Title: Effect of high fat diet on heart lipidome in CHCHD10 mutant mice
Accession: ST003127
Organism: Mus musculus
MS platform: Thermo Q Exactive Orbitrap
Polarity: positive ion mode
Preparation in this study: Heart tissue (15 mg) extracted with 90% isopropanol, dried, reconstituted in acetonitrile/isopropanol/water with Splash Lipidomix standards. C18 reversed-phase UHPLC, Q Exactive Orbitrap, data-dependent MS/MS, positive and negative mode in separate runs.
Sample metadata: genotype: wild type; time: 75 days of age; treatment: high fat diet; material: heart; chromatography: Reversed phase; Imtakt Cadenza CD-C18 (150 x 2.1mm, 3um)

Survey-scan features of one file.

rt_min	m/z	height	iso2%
22.62	617.5128	3.5e6	13
22.62	1169.7399	1.5e6	31
22.62	882.7184	3.6e5	-
22.62	798.6791	3.4e5	-
22.62	872.7355	2.9e5	-
22.62	930.7259	2.4e5	-
22.63	833.4717	3.9e6	-
22.63	850.4985	3.1e6	-
22.63	694.6335	3.0e6	-
22.63	851.4812	1.8e6	25
22.63	754.6512	8.8e5	-
22.63	696.6401	3.8e5	-
22.63	905.8332	3.6e5	-
22.63	1186.7664	3.1e5	-
22.63	367.3205	3.0e5	-
22.63	1058.2924	2.3e5	-
22.65	599.4639	2.4e6	-
22.65	781.4580	2.3e6	-
22.65	370.4042	1.0e6	-
22.65	1188.7545	5.7e5	-
22.65	1034.8149	5.1e5	-
22.65	898.7843	4.1e5	-
22.65	659.5599	3.7e5	-
22.67	634.5408	3.0e6	-
22.67	633.5806	1.5e6	-
22.67	874.7195	9.1e5	-
22.67	784.6417	6.2e5	-
22.67	625.5734	3.8e5	-
22.67	849.7720	3.2e5	-
22.67	859.4873	2.5e5	-
22.67	677.0005	2.4e5	-
22.69	642.6028	4.7e6	11
22.69	607.5645	3.9e6	-
22.69	695.6384	1.4e6	-
22.69	720.6510	9.6e5	-
22.69	782.6842	6.7e5	-
22.69	1014.7871	5.5e5	-
22.69	676.6575	5.1e5	-
22.69	702.6373	4.8e5	-
22.69	686.6142	4.7e5	-
